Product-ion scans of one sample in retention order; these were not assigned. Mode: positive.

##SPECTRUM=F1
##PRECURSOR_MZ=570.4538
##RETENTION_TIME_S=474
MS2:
(237.157, 100)
(329.148, 60)
(181.097, 53)
(385.210, 51)
(441.274, 25)
(219.172, 21)
(330.153, 17)
(238.165, 17)
(386.208, 14)
(133.084, 12)
$$$$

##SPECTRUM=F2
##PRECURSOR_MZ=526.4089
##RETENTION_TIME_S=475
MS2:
(312.288, 100)
(255.230, 56)
(313.291, 24)
(184.070, 12)
(526.408, 12)
(102.092, 9)
(338.303, 8)
(256.238, 8)
(104.107, 7)
(123.117, 7)
$$$$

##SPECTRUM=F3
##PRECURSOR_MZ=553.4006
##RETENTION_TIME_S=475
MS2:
(237.159, 100)
(181.095, 84)
(219.175, 31)
(238.160, 19)
(163.114, 12)
(385.217, 12)
(329.150, 10)
(182.098, 10)
(107.051, 7)
(441.265, 6)
$$$$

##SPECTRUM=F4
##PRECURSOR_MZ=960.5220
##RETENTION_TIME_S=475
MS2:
(237.122, 100)
(783.386, 34)
(889.987, 28)
(683.310, 25)
(956.042, 24)
(238.127, 22)
(120.083, 21)
(930.179, 21)
(686.289, 20)
(685.865, 16)
$$$$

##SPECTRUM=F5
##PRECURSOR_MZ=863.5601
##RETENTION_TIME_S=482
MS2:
(603.531, 100)
(604.537, 51)
(605.548, 42)
(184.072, 31)
(264.264, 29)
(520.510, 20)
(602.522, 17)
(521.513, 13)
(844.619, 10)
(265.250, 10)
$$$$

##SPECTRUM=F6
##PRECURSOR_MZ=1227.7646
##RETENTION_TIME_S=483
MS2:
(366.139, 100)
(367.136, 17)
(746.601, 11)
(862.616, 11)
(786.600, 9)
(682.577, 9)
(528.186, 9)
(720.590, 8)
(184.075, 8)
(204.094, 8)
$$$$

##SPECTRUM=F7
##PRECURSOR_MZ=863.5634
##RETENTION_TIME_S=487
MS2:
(603.530, 100)
(605.550, 69)
(184.074, 65)
(604.533, 30)
(264.270, 26)
(521.511, 20)
(520.509, 14)
(601.517, 11)
(606.552, 10)
(502.492, 10)
$$$$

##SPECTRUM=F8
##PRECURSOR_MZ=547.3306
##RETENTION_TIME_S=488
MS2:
(375.172, 100)
(319.109, 64)
(184.072, 34)
(376.175, 24)
(320.114, 18)
(431.236, 18)
(432.239, 14)
(263.043, 13)
(509.274, 7)
(377.175, 7)
$$$$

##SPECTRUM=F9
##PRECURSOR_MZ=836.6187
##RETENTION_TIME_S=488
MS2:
(184.073, 100)
(577.515, 23)
(655.568, 13)
(653.541, 9)
(361.273, 8)
(833.633, 8)
(575.503, 7)
(836.609, 7)
(654.550, 7)
(774.558, 6)
$$$$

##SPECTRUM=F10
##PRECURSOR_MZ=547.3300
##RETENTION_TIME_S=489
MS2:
(375.171, 100)
(431.236, 27)
(319.108, 24)
(376.176, 20)
(184.072, 15)
(263.046, 12)
(432.229, 9)
(320.114, 8)
(125.001, 5)
(104.105, 4)
$$$$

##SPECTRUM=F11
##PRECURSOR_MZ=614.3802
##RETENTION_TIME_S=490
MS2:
(138.054, 100)
(264.268, 59)
(168.067, 51)
(204.086, 49)
(520.507, 43)
(366.140, 27)
(521.509, 26)
(502.494, 15)
(265.270, 12)
(169.068, 10)
$$$$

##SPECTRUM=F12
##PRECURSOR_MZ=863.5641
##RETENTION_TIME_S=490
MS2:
(603.532, 100)
(605.545, 45)
(604.528, 41)
(184.073, 35)
(520.506, 29)
(521.509, 26)
(264.272, 16)
(602.519, 12)
(844.611, 11)
(185.075, 11)
$$$$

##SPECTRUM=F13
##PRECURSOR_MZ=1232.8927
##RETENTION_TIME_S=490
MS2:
(746.601, 100)
(366.138, 36)
(747.605, 35)
(184.072, 29)
(367.139, 19)
(368.143, 10)
(204.091, 9)
(744.604, 8)
(748.614, 8)
(742.568, 8)
$$$$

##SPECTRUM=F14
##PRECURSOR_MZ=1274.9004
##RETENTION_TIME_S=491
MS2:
(788.612, 100)
(786.595, 84)
(789.624, 41)
(787.603, 38)
(184.072, 24)
(605.551, 23)
(790.586, 16)
(606.559, 10)
(603.557, 7)
(785.588, 7)
$$$$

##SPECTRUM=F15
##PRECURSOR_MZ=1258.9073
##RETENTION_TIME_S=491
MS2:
(772.617, 100)
(773.627, 45)
(184.074, 30)
(769.588, 19)
(768.574, 16)
(774.627, 15)
(720.587, 9)
(770.608, 8)
(185.077, 8)
(786.603, 7)
$$$$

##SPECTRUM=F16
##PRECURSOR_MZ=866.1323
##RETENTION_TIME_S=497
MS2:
(603.529, 100)
(605.550, 66)
(604.541, 44)
(520.502, 25)
(184.072, 16)
(606.543, 13)
(607.552, 12)
(521.492, 11)
(540.529, 11)
(866.129, 11)
$$$$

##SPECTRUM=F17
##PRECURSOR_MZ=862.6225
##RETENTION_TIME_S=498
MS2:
(603.530, 100)
(184.073, 71)
(604.533, 44)
(605.552, 41)
(520.505, 29)
(264.266, 27)
(601.510, 22)
(521.513, 22)
(602.517, 16)
(844.611, 14)
$$$$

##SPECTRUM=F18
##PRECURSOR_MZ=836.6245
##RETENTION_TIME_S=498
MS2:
(184.073, 100)
(577.520, 14)
(653.542, 11)
(185.075, 9)
(361.264, 8)
(363.295, 7)
(834.587, 7)
(655.591, 6)
(578.514, 5)
(652.543, 5)
$$$$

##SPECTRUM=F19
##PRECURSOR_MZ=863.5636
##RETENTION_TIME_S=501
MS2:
(603.532, 100)
(605.544, 78)
(184.073, 57)
(604.540, 47)
(520.503, 39)
(521.517, 31)
(264.264, 20)
(185.076, 15)
(602.527, 14)
(601.519, 12)
$$$$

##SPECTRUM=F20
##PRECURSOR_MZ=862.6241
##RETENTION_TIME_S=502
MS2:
(184.072, 100)
(603.532, 57)
(520.518, 29)
(264.267, 23)
(605.546, 22)
(604.536, 18)
(601.518, 12)
(521.516, 11)
(265.251, 9)
(606.545, 8)
$$$$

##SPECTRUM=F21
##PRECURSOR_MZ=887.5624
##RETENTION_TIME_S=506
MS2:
(627.534, 100)
(628.537, 49)
(341.304, 46)
(184.073, 31)
(629.542, 21)
(264.271, 11)
(283.019, 9)
(548.542, 5)
(395.311, 5)
(883.730, 5)
$$$$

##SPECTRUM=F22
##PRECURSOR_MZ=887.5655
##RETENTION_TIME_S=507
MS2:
(627.538, 100)
(341.302, 39)
(628.536, 33)
(184.073, 30)
(629.543, 16)
(186.076, 7)
(264.268, 6)
(269.224, 6)
(287.240, 6)
(342.308, 6)
$$$$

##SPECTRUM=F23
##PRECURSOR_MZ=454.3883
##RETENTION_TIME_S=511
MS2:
(454.385, 100)
(85.028, 34)
(111.080, 16)
(282.267, 12)
(122.101, 11)
(109.114, 10)
(101.107, 10)
(219.201, 9)
(251.132, 9)
(151.031, 9)
$$$$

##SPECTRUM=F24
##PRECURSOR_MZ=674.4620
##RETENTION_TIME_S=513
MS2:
(323.185, 100)
(267.121, 92)
(184.074, 89)
(415.177, 41)
(527.295, 37)
(471.233, 31)
(268.125, 23)
(489.245, 21)
(545.324, 16)
(324.187, 15)
$$$$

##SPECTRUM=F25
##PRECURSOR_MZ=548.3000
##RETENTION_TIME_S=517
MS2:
(119.085, 100)
(263.127, 18)
(133.065, 12)
(120.090, 8)
(264.131, 6)
(104.061, 5)
(97.064, 3)
(125.014, 3)
(111.044, 3)
(199.106, 3)
$$$$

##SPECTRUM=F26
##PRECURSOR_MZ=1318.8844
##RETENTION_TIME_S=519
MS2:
(788.616, 100)
(789.619, 46)
(786.597, 37)
(184.071, 25)
(790.621, 23)
(746.604, 20)
(747.608, 17)
(564.425, 17)
(786.669, 12)
(787.647, 12)
$$$$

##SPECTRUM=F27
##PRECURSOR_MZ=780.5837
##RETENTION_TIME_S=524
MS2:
(184.072, 100)
(389.305, 44)
(387.289, 16)
(361.275, 15)
(392.292, 14)
(337.273, 11)
(390.309, 11)
(388.288, 10)
(637.554, 6)
(418.307, 6)
$$$$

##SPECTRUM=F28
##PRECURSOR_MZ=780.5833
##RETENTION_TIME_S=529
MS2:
(184.073, 100)
(389.306, 47)
(387.288, 26)
(361.273, 23)
(146.981, 15)
(337.270, 14)
(392.289, 13)
(390.304, 11)
(388.293, 10)
(641.583, 10)
$$$$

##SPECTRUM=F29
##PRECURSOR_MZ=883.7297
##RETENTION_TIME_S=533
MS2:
(184.072, 100)
(627.532, 13)
(185.077, 11)
(883.729, 5)
(880.714, 5)
(879.694, 4)
(881.719, 3)
(341.313, 3)
(283.017, 3)
(603.542, 2)
$$$$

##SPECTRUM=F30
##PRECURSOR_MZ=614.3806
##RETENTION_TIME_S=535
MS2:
(264.268, 100)
(138.054, 78)
(168.063, 46)
(204.084, 40)
(520.506, 38)
(366.137, 24)
(612.478, 24)
(368.351, 22)
(282.276, 21)
(502.494, 21)
$$$$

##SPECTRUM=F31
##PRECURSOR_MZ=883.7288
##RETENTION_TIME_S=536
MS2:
(184.073, 100)
(627.533, 16)
(880.711, 10)
(185.078, 9)
(881.706, 8)
(341.302, 6)
(883.731, 5)
(186.072, 3)
(628.529, 3)
(283.015, 2)
$$$$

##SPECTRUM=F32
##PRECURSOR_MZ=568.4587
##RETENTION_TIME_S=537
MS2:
(368.350, 100)
(311.289, 40)
(369.356, 27)
(548.378, 16)
(102.093, 13)
(312.292, 12)
(123.118, 11)
(568.457, 8)
(550.382, 8)
(394.369, 7)
$$$$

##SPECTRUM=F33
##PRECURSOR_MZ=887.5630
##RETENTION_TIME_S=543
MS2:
(627.532, 100)
(184.073, 84)
(628.535, 45)
(341.301, 30)
(629.547, 30)
(884.735, 18)
(885.539, 11)
(630.548, 11)
(885.751, 9)
(548.537, 8)
$$$$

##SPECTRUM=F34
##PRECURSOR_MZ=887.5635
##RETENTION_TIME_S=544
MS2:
(184.072, 100)
(627.534, 92)
(628.531, 38)
(341.301, 20)
(203.178, 14)
(884.729, 12)
(185.077, 12)
(887.564, 9)
(109.100, 8)
(264.269, 8)
$$$$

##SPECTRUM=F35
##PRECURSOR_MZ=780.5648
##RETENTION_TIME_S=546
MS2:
(184.073, 100)
(389.304, 25)
(361.272, 11)
(146.981, 11)
(597.483, 9)
(387.289, 9)
(721.477, 8)
(390.307, 8)
(392.289, 6)
(641.584, 5)
$$$$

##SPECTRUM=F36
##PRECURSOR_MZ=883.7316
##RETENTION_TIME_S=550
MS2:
(184.073, 100)
(627.532, 12)
(185.077, 6)
(881.722, 5)
(880.707, 5)
(883.721, 4)
(879.694, 3)
(186.083, 3)
(283.020, 2)
(603.521, 2)
$$$$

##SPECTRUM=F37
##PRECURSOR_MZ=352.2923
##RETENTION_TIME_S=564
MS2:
(184.072, 100)
(264.267, 78)
(125.000, 11)
(265.272, 9)
(185.076, 8)
(256.267, 4)
(266.274, 3)
(86.098, 2)
(220.101, 2)
(215.093, 2)
$$$$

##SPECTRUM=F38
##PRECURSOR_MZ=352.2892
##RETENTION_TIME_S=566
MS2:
(184.073, 100)
(264.268, 94)
(265.269, 11)
(124.998, 11)
(185.078, 8)
(266.271, 4)
(256.263, 4)
(186.079, 3)
(262.268, 3)
(184.106, 3)
$$$$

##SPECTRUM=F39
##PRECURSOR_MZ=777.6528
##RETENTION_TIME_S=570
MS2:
(184.073, 100)
(389.304, 17)
(361.271, 12)
(185.076, 12)
(387.286, 8)
(186.078, 5)
(392.291, 4)
(639.571, 4)
(146.978, 3)
(773.618, 3)
$$$$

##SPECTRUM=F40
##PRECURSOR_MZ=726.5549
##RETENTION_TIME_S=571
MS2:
(666.480, 100)
(542.490, 90)
(339.288, 61)
(337.273, 39)
(667.485, 38)
(543.491, 37)
(726.556, 25)
(184.072, 23)
(361.272, 18)
(392.290, 12)
$$$$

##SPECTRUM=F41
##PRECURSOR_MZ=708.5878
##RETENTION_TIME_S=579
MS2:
(184.073, 100)
(185.076, 26)
(186.077, 12)
(705.581, 2)
(125.000, 2)
$$$$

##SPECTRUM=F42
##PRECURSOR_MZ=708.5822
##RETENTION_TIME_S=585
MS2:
(184.073, 100)
(185.076, 25)
(186.078, 11)
(124.999, 2)
$$$$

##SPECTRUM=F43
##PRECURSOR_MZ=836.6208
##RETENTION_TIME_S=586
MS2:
(184.073, 100)
(361.274, 13)
(836.621, 12)
(363.285, 9)
(832.698, 5)
(834.620, 5)
(362.279, 5)
(474.376, 4)
(186.073, 4)
(775.523, 4)
$$$$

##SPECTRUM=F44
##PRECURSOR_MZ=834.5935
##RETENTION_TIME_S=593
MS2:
(184.072, 100)
(492.476, 70)
(264.268, 48)
(493.479, 34)
(236.236, 21)
(474.465, 17)
(816.582, 17)
(361.272, 12)
(185.075, 9)
(265.273, 8)
$$$$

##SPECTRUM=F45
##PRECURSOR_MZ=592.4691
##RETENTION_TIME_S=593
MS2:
(184.072, 100)
(104.107, 88)
(592.464, 77)
(124.998, 17)
(185.077, 9)
(144.117, 7)
(503.424, 6)
(219.208, 5)
(590.368, 5)
(240.102, 5)
$$$$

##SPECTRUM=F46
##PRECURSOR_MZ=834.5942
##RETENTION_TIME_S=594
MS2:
(184.073, 100)
(492.476, 69)
(264.266, 37)
(493.481, 24)
(236.236, 24)
(816.582, 19)
(474.466, 15)
(361.273, 11)
(185.076, 11)
(237.239, 7)
$$$$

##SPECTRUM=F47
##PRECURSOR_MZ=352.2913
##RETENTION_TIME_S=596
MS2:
(184.074, 100)
(264.267, 68)
(265.271, 18)
(125.000, 12)
(185.075, 10)
(256.264, 6)
(121.097, 5)
(86.097, 4)
(221.080, 3)
(220.108, 3)
$$$$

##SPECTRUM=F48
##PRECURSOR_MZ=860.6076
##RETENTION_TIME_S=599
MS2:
(184.073, 100)
(185.077, 11)
(262.253, 10)
(518.488, 8)
(857.717, 7)
(856.711, 5)
(519.492, 4)
(858.721, 3)
(858.603, 2)
(264.265, 2)
$$$$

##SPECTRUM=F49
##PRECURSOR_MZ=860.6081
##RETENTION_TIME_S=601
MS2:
(184.073, 100)
(518.493, 19)
(262.253, 15)
(185.076, 9)
(857.715, 7)
(856.720, 6)
(519.493, 5)
(500.483, 5)
(842.594, 4)
(263.254, 3)
$$$$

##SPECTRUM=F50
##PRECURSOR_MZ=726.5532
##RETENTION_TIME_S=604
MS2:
(666.480, 100)
(542.489, 99)
(339.289, 87)
(337.271, 69)
(361.274, 46)
(667.485, 37)
(543.494, 36)
(184.074, 32)
(726.562, 27)
(146.982, 19)
$$$$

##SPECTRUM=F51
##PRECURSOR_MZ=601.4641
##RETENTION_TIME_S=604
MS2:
(601.468, 100)
(171.113, 9)
(179.100, 8)
(493.471, 8)
(255.118, 8)
(356.074, 7)
(431.280, 7)
(102.124, 7)
(487.409, 7)
(174.087, 7)
$$$$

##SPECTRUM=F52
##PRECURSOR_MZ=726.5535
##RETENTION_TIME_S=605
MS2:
(542.489, 100)
(666.479, 88)
(339.288, 79)
(361.273, 52)
(337.273, 46)
(543.494, 45)
(667.485, 42)
(184.074, 27)
(146.981, 20)
(392.290, 18)
$$$$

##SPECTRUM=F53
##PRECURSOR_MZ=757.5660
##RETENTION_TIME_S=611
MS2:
(184.073, 100)
(185.076, 3)
(613.555, 2)
(615.572, 2)
(337.274, 2)
(339.288, 2)
(614.556, 2)
(362.276, 1)
(363.285, 1)
(697.485, 1)
$$$$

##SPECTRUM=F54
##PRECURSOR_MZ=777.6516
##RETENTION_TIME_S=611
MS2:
(184.072, 100)
(361.271, 11)
(389.301, 10)
(387.285, 9)
(185.077, 9)
(385.269, 4)
(420.327, 3)
(164.007, 3)
(640.562, 3)
(723.494, 2)
$$$$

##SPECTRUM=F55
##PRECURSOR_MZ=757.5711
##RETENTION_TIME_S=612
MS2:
(184.073, 100)
(185.075, 4)
(613.554, 3)
(339.288, 2)
(337.274, 2)
(361.273, 2)
(362.273, 2)
(617.577, 2)
(615.570, 2)
(614.554, 1)
$$$$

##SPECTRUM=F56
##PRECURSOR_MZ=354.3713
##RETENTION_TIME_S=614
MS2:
(284.294, 100)
(354.370, 77)
(184.074, 35)
(125.001, 30)
(264.270, 29)
(130.123, 13)
(82.066, 13)
(285.299, 11)
(158.155, 8)
(84.082, 7)
$$$$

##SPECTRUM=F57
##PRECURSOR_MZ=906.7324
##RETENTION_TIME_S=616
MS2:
(184.074, 100)
(185.075, 18)
(906.728, 12)
(904.727, 5)
(125.000, 5)
(845.629, 4)
(186.079, 4)
(903.700, 2)
(283.023, 2)
(86.098, 2)
$$$$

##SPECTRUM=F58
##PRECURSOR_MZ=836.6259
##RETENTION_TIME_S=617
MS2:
(184.072, 100)
(361.276, 12)
(363.284, 11)
(836.633, 10)
(389.308, 8)
(834.596, 7)
(512.499, 7)
(362.271, 6)
(833.597, 6)
(472.351, 6)
$$$$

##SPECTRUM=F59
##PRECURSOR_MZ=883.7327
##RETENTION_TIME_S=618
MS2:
(184.073, 100)
(185.076, 12)
(880.706, 10)
(881.712, 6)
(883.736, 5)
(879.704, 3)
(627.564, 3)
(881.493, 2)
(628.541, 2)
(105.067, 2)
$$$$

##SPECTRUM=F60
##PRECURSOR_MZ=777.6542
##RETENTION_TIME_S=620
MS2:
(184.073, 100)
(389.303, 21)
(185.076, 16)
(387.289, 14)
(361.272, 12)
(164.009, 7)
(385.270, 6)
(186.078, 5)
(392.289, 5)
(388.291, 4)
$$$$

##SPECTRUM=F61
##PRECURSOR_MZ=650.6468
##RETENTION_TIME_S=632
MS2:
(264.269, 100)
(632.637, 34)
(265.269, 34)
(284.293, 19)
(285.305, 14)
(282.280, 11)
(614.623, 10)
(650.655, 9)
(165.088, 9)
(109.098, 8)
$$$$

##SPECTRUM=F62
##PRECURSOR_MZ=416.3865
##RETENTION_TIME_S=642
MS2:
(416.385, 100)
(150.092, 33)
(151.096, 13)
(99.078, 10)
(153.050, 10)
(192.136, 8)
(357.235, 8)
(303.136, 7)
(82.107, 7)
(235.133, 6)
$$$$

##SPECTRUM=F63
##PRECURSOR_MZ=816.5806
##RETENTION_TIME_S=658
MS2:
(184.073, 100)
(816.572, 12)
(207.996, 12)
(185.073, 12)
(757.509, 10)
(146.983, 6)
(759.527, 6)
(758.507, 6)
(814.572, 4)
(814.602, 4)
$$$$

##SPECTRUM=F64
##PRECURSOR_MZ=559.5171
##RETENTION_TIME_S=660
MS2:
(559.516, 100)
(431.355, 24)
(166.087, 15)
(311.294, 15)
(245.155, 13)
(213.109, 10)
(121.063, 9)
(183.061, 9)
(93.071, 9)
(321.136, 8)
$$$$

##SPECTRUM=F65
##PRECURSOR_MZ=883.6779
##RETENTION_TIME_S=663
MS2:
(453.333, 100)
(454.336, 34)
(187.037, 23)
(184.072, 20)
(455.340, 5)
(880.702, 2)
(455.223, 2)
(557.525, 2)
(538.514, 2)
(883.672, 2)
$$$$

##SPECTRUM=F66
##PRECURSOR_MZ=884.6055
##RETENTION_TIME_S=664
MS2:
(884.604, 100)
(184.073, 34)
(453.333, 31)
(454.332, 15)
(187.036, 11)
(881.713, 3)
(880.731, 3)
(456.338, 3)
(824.539, 2)
(557.538, 2)
$$$$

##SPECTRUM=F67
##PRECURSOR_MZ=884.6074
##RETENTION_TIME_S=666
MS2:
(884.608, 100)
(184.073, 39)
(185.077, 5)
(453.336, 5)
(880.724, 3)
(882.727, 3)
(457.217, 2)
(186.074, 2)
(195.096, 2)
(881.735, 2)
$$$$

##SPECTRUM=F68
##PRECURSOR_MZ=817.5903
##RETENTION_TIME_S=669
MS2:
(184.073, 100)
(757.515, 12)
(761.541, 7)
(146.982, 6)
(185.077, 6)
(759.530, 5)
(758.529, 5)
(814.645, 5)
(637.560, 4)
(760.545, 4)
$$$$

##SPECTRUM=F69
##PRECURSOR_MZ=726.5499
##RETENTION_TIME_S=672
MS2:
(666.481, 100)
(337.271, 79)
(339.289, 62)
(542.486, 61)
(361.276, 37)
(543.488, 28)
(668.494, 26)
(667.477, 26)
(723.557, 25)
(184.074, 22)
$$$$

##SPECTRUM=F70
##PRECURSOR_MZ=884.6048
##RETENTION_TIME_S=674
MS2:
(884.604, 100)
(184.073, 14)
(185.076, 2)
(882.722, 2)
(880.695, 1)
(881.718, 1)
$$$$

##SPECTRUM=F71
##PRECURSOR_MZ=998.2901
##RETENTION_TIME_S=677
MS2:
(355.071, 100)
(371.101, 92)
(429.087, 59)
(299.060, 34)
(372.103, 29)
(445.123, 25)
(357.066, 18)
(297.081, 17)
(356.071, 16)
(374.078, 14)
$$$$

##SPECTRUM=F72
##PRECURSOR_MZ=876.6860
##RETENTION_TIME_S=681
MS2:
(184.073, 100)
(876.676, 13)
(185.074, 5)
(817.611, 4)
(819.618, 3)
(146.982, 3)
(874.660, 3)
(125.001, 2)
(815.596, 2)
(169.055, 2)
$$$$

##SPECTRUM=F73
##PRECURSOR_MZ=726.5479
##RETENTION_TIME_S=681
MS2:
(339.287, 100)
(337.272, 87)
(542.491, 77)
(184.073, 65)
(723.558, 64)
(666.478, 63)
(361.272, 53)
(722.558, 43)
(543.490, 24)
(667.502, 23)
$$$$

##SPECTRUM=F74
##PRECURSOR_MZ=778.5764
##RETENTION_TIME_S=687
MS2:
(184.072, 100)
(389.306, 17)
(185.075, 15)
(361.273, 12)
(387.286, 8)
(337.270, 6)
(362.271, 6)
(186.081, 5)
(164.008, 5)
(776.562, 5)
$$$$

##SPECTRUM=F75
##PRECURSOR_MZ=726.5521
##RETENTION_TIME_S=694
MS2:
(666.481, 100)
(337.271, 88)
(542.490, 69)
(339.288, 48)
(667.493, 43)
(543.491, 29)
(361.265, 28)
(681.489, 26)
(184.072, 21)
(164.006, 19)
$$$$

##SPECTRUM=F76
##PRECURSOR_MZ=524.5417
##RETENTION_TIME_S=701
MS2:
(268.299, 100)
(256.264, 33)
(506.529, 19)
(269.300, 18)
(522.592, 14)
(184.075, 7)
(263.127, 6)
(293.172, 6)
(351.175, 6)
(387.294, 6)
$$$$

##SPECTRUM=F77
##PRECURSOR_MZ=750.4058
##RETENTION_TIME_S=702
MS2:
(709.380, 100)
(711.377, 53)
(710.382, 43)
(184.073, 32)
(361.272, 20)
(712.381, 16)
(606.558, 5)
(605.545, 5)
(185.078, 5)
(362.276, 4)
$$$$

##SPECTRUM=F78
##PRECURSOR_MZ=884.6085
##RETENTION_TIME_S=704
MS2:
(884.609, 100)
(184.073, 14)
(185.076, 2)
(137.057, 1)
(882.752, 1)
(880.690, 1)
(195.102, 1)
(113.058, 1)
(882.708, 1)
(605.517, 1)
$$$$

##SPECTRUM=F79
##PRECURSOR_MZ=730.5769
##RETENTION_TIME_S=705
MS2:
(339.289, 100)
(184.073, 86)
(337.273, 34)
(340.290, 25)
(392.290, 25)
(307.299, 24)
(155.010, 13)
(121.099, 11)
(591.575, 10)
(668.492, 8)
$$$$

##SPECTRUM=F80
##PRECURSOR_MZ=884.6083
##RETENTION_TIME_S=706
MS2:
(884.607, 100)
(184.073, 29)
(882.735, 4)
(185.085, 2)
(881.741, 2)
(507.338, 1)
(125.004, 1)
(556.536, 1)
(364.212, 1)
(431.385, 1)
$$$$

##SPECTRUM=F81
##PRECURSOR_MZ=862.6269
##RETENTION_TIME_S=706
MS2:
(520.508, 100)
(264.268, 70)
(521.509, 47)
(844.615, 18)
(502.498, 18)
(184.073, 16)
(265.273, 13)
(845.639, 10)
(522.520, 10)
(540.533, 8)
$$$$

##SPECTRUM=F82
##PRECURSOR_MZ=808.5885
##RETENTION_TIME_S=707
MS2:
(184.073, 100)
(361.270, 14)
(808.590, 12)
(185.075, 8)
(207.997, 7)
(751.526, 6)
(337.272, 6)
(146.982, 5)
(389.305, 5)
(363.290, 5)
$$$$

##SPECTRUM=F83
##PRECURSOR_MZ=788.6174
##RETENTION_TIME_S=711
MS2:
(184.074, 100)
(605.555, 21)
(786.658, 11)
(606.559, 8)
(731.499, 7)
(457.305, 7)
(608.509, 6)
(197.053, 6)
(185.081, 6)
(786.613, 5)
$$$$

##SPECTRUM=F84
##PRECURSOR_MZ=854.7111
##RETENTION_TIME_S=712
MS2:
(184.073, 100)
(851.683, 13)
(645.622, 6)
$$$$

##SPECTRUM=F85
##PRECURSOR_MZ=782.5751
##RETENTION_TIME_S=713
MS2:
(184.075, 100)
(185.076, 11)
(389.306, 10)
(601.514, 10)
(599.512, 8)
(365.310, 7)
(641.590, 6)
(737.590, 6)
(343.338, 6)
(725.519, 6)
$$$$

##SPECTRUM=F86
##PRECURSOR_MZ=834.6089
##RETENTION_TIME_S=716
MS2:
(184.073, 100)
(834.601, 14)
(361.271, 14)
(185.073, 10)
(474.363, 4)
(387.288, 4)
(831.693, 3)
(389.304, 3)
(694.622, 3)
(832.620, 2)
$$$$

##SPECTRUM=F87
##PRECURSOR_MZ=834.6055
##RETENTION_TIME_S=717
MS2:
(184.073, 100)
(361.271, 11)
(834.601, 11)
(185.078, 6)
(831.621, 5)
(747.489, 4)
(777.586, 3)
(831.581, 3)
(772.506, 3)
(124.995, 3)
$$$$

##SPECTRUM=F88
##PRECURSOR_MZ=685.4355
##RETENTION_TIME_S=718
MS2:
(685.435, 100)
(253.142, 6)
(123.039, 4)
(551.310, 4)
(595.315, 4)
(683.507, 4)
(169.106, 4)
(331.128, 3)
(439.227, 3)
(377.304, 3)
$$$$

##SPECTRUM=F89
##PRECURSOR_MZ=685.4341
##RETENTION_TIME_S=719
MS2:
(685.435, 100)
(255.117, 5)
(153.057, 5)
(197.080, 5)
(81.070, 4)
(643.396, 4)
(211.090, 3)
(313.170, 3)
(267.122, 3)
(423.208, 3)
$$$$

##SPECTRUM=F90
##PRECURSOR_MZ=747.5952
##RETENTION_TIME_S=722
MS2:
(184.073, 100)
(605.549, 20)
(606.551, 18)
(164.008, 6)
(361.274, 5)
(185.076, 4)
(603.524, 4)
(604.535, 4)
(703.472, 4)
(705.473, 3)
$$$$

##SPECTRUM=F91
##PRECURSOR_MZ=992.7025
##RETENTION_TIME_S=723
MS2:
(992.702, 100)
(794.609, 6)
(575.306, 5)
(223.094, 5)
(989.775, 5)
(567.219, 5)
(446.122, 5)
(471.251, 4)
(467.249, 4)
(795.591, 4)
$$$$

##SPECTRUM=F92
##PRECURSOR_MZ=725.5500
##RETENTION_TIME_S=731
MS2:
(666.483, 100)
(542.487, 89)
(725.552, 61)
(543.491, 52)
(681.483, 38)
(184.075, 38)
(667.490, 37)
(337.271, 33)
(361.271, 31)
(146.985, 25)
$$$$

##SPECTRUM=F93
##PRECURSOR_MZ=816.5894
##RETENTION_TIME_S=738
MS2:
(184.073, 100)
(816.585, 21)
(759.527, 18)
(207.996, 16)
(757.517, 12)
(758.517, 8)
(146.981, 6)
(210.003, 6)
(813.615, 5)
(611.543, 5)
$$$$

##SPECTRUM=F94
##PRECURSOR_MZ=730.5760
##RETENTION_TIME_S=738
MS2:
(339.286, 100)
(184.074, 52)
(337.275, 25)
(340.292, 19)
(392.300, 11)
(393.293, 8)
(338.275, 8)
(592.536, 8)
(107.084, 7)
(668.502, 7)
$$$$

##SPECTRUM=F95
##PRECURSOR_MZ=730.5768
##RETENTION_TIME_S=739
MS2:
(184.074, 100)
(339.287, 92)
(340.290, 36)
(337.272, 25)
(392.292, 25)
(181.085, 18)
(307.295, 18)
(727.581, 15)
(589.532, 13)
(393.296, 13)
$$$$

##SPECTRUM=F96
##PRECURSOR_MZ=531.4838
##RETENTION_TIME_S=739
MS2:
(531.485, 100)
(475.384, 11)
(221.110, 9)
(123.035, 9)
(165.051, 8)
(147.055, 7)
(113.096, 7)
(197.078, 7)
(153.123, 7)
(461.284, 7)
$$$$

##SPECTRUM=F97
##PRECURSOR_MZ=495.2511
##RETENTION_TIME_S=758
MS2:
(123.042, 100)
(251.129, 48)
(193.081, 35)
(179.067, 34)
(209.078, 31)
(163.073, 29)
(121.063, 27)
(267.121, 27)
(237.108, 23)
(223.093, 20)
$$$$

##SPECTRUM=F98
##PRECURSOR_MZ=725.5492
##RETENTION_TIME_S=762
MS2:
(666.484, 100)
(542.484, 77)
(725.557, 76)
(337.271, 71)
(164.009, 42)
(681.490, 37)
(361.267, 25)
(543.491, 24)
(264.264, 21)
(667.491, 20)
$$$$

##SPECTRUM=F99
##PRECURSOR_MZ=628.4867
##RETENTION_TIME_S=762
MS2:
(560.501, 100)
(561.495, 35)
(123.042, 15)
(309.138, 12)
(181.082, 12)
(562.501, 10)
(251.089, 8)
(429.323, 8)
(123.121, 8)
(141.088, 7)
$$$$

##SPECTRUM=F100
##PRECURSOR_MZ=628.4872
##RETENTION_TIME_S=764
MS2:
(560.503, 100)
(561.501, 41)
(123.041, 20)
(253.102, 17)
(266.104, 14)
(181.084, 11)
(195.102, 11)
(283.158, 9)
(313.148, 7)
(269.099, 7)
$$$$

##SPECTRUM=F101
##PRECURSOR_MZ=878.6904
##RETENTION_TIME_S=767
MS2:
(184.073, 100)
(878.696, 48)
(876.678, 43)
(817.619, 18)
(819.622, 14)
(185.076, 13)
(818.627, 8)
(820.616, 8)
(671.634, 7)
(673.642, 7)
$$$$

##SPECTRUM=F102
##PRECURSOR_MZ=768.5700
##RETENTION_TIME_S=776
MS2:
(184.072, 100)
(627.531, 13)
(164.009, 13)
(605.554, 7)
(709.509, 7)
(629.540, 6)
(766.566, 5)
(725.507, 4)
(710.503, 4)
(185.074, 4)
$$$$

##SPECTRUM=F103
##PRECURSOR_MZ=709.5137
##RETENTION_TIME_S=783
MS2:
(607.391, 100)
(551.328, 70)
(663.455, 68)
(608.391, 50)
(664.458, 48)
(495.263, 46)
(552.333, 33)
(665.457, 17)
(609.399, 12)
(496.268, 10)
$$$$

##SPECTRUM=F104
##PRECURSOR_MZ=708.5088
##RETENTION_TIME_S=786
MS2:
(607.388, 100)
(663.451, 83)
(551.326, 83)
(495.264, 59)
(608.395, 55)
(664.455, 42)
(552.329, 40)
(184.073, 20)
(496.267, 18)
(439.203, 10)
$$$$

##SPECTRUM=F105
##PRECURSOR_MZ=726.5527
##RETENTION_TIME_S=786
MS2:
(685.433, 100)
(686.436, 45)
(687.443, 10)
(666.481, 5)
(542.488, 5)
(339.286, 3)
(667.479, 2)
(551.321, 2)
(681.477, 2)
(543.496, 2)
$$$$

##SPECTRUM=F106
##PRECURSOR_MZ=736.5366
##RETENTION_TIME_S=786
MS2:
(184.073, 100)
(185.073, 14)
(667.514, 11)
(607.385, 8)
(668.522, 8)
(361.283, 7)
(663.453, 6)
(734.562, 6)
(551.320, 6)
(664.461, 6)
$$$$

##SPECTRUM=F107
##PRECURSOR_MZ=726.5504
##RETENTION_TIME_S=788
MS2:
(685.433, 100)
(686.438, 40)
(687.439, 11)
(666.481, 8)
(337.273, 7)
(542.486, 6)
(339.287, 5)
(361.271, 3)
(543.488, 2)
(667.486, 2)
$$$$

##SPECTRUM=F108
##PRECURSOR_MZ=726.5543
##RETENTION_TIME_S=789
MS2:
(685.434, 100)
(686.437, 41)
(542.489, 15)
(339.291, 14)
(666.482, 13)
(337.274, 9)
(543.495, 7)
(687.442, 6)
(667.487, 5)
(681.481, 4)
$$$$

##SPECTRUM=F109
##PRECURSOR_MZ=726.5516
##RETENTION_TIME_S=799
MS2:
(184.073, 100)
(339.289, 79)
(337.273, 70)
(666.479, 63)
(542.490, 48)
(543.500, 23)
(667.486, 23)
(392.285, 18)
(361.274, 16)
(338.276, 14)
$$$$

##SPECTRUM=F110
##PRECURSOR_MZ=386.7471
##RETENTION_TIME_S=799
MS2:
(184.073, 100)
(256.004, 16)
(274.017, 13)
(356.231, 13)
(237.992, 12)
(107.086, 11)
(365.733, 9)
(366.235, 9)
(236.234, 8)
(264.263, 8)
$$$$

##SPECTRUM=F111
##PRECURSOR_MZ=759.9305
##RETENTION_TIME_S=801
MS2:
(184.072, 100)
(274.091, 30)
(366.139, 24)
(204.085, 16)
(520.509, 13)
(292.103, 9)
(185.078, 6)
(521.510, 6)
(186.073, 6)
(339.288, 5)
$$$$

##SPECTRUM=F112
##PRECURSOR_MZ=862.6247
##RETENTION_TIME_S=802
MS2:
(520.507, 100)
(264.267, 90)
(184.071, 69)
(603.534, 63)
(605.541, 36)
(522.513, 32)
(844.612, 32)
(502.497, 29)
(521.508, 26)
(265.272, 22)
$$$$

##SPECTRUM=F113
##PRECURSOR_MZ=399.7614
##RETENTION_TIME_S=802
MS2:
(184.073, 100)
(256.001, 86)
(370.247, 29)
(237.990, 24)
(265.270, 17)
(264.266, 16)
(379.249, 15)
(370.749, 13)
(371.737, 13)
(328.186, 10)
$$$$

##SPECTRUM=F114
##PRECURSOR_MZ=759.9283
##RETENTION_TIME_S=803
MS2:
(184.073, 100)
(274.092, 35)
(366.140, 33)
(520.506, 23)
(204.086, 22)
(292.102, 13)
(264.270, 11)
(168.065, 11)
(521.508, 9)
(367.139, 9)
$$$$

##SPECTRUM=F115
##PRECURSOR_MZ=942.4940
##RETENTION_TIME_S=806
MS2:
(366.140, 100)
(657.231, 92)
(292.102, 48)
(274.090, 38)
(569.219, 37)
(605.557, 34)
(520.502, 33)
(658.240, 24)
(845.635, 24)
(502.497, 18)
$$$$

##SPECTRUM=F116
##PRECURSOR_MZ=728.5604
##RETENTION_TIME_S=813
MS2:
(339.289, 100)
(337.273, 49)
(392.290, 35)
(136.078, 18)
(589.543, 18)
(726.773, 16)
(340.298, 15)
(184.072, 15)
(728.554, 13)
(544.316, 12)
$$$$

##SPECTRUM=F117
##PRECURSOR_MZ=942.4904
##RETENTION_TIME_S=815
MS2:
(366.142, 100)
(657.225, 83)
(204.085, 66)
(823.305, 49)
(691.779, 49)
(922.006, 49)
(796.361, 44)
(521.506, 43)
(938.406, 43)
(727.374, 42)
$$$$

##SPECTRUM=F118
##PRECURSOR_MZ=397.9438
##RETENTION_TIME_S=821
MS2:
(110.070, 100)
(120.079, 40)
(231.123, 39)
(267.115, 33)
(384.189, 32)
(239.116, 24)
(129.104, 21)
(393.858, 19)
(321.163, 18)
(166.083, 16)
$$$$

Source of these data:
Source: Homo sapiens
Acquired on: maXis
Method: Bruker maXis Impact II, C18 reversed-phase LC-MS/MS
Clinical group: cystic fibrosis
Material: sputum
Extract: ethyl acetate and methanol
Project: Longitudinal CF Sputum Samples
